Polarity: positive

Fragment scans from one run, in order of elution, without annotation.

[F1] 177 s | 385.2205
70.0657(56)
75.9982(52)
86.0966(135)
89.0598(125)
103.1209(52)
143.8361(60)
148.0128(56)
176.9143(59)
181.0241(141)
385.2201(1000)

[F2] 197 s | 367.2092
90.9766(59)
91.8876(68)
138.0916(58)
159.0919(59)
168.0936(57)
176.9458(69)
182.1177(84)
183.1214(77)
188.0714(130)
207.1131(99)
240.0696(65)
255.0679(58)
306.2491(69)
367.2093(1000)

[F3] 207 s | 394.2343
91.8886(37)
143.9177(32)
150.0266(40)
151.0279(40)
190.9749(35)
193.7800(37)
208.0969(159)
226.1074(227)
257.1284(648)
258.1320(110)
285.1236(100)
303.1342(1000)
304.1373(143)

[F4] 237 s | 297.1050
67.0546(78)
80.9480(64)
81.0701(72)
90.9767(63)
91.8889(108)
95.0857(101)
109.1012(60)
123.0809(75)
126.1116(57)
174.9970(56)
184.1726(58)
250.9392(83)
251.9251(56)
297.1055(1000)

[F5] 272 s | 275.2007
67.0546(388)
70.0655(246)
81.0701(281)
83.0858(290)
88.0757(254)
90.9767(331)
93.0699(359)
95.0855(309)
107.0857(316)
119.0861(279)
121.1015(245)
133.1016(324)
147.1171(286)
275.2009(1000)

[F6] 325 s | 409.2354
62.9824(76)
90.9766(138)
91.8880(42)
97.0263(47)
155.8207(31)
156.0399(104)
169.0473(62)
323.1958(145)
341.2062(1000)
341.2271(36)
342.2094(262)
409.2364(80)

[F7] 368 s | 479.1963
165.0911(105)
343.2222(1000)
344.2254(234)
345.2380(296)

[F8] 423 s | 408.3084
81.0187(1000)
94.0264(344)
108.0421(84)
136.0737(87)
150.0891(109)
164.1048(119)
178.1205(123)
192.1363(98)
206.1519(106)
221.1751(203)
236.1622(79)
250.1779(579)
251.1814(82)
266.1729(117)

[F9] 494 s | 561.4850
64.9805(57)
91.8881(145)
98.0143(63)
147.0619(74)
163.1701(63)
176.9926(91)
248.0678(63)
256.0272(66)
257.2260(65)
279.2538(61)
333.2771(294)
334.2812(70)
357.1481(79)
561.4855(1000)
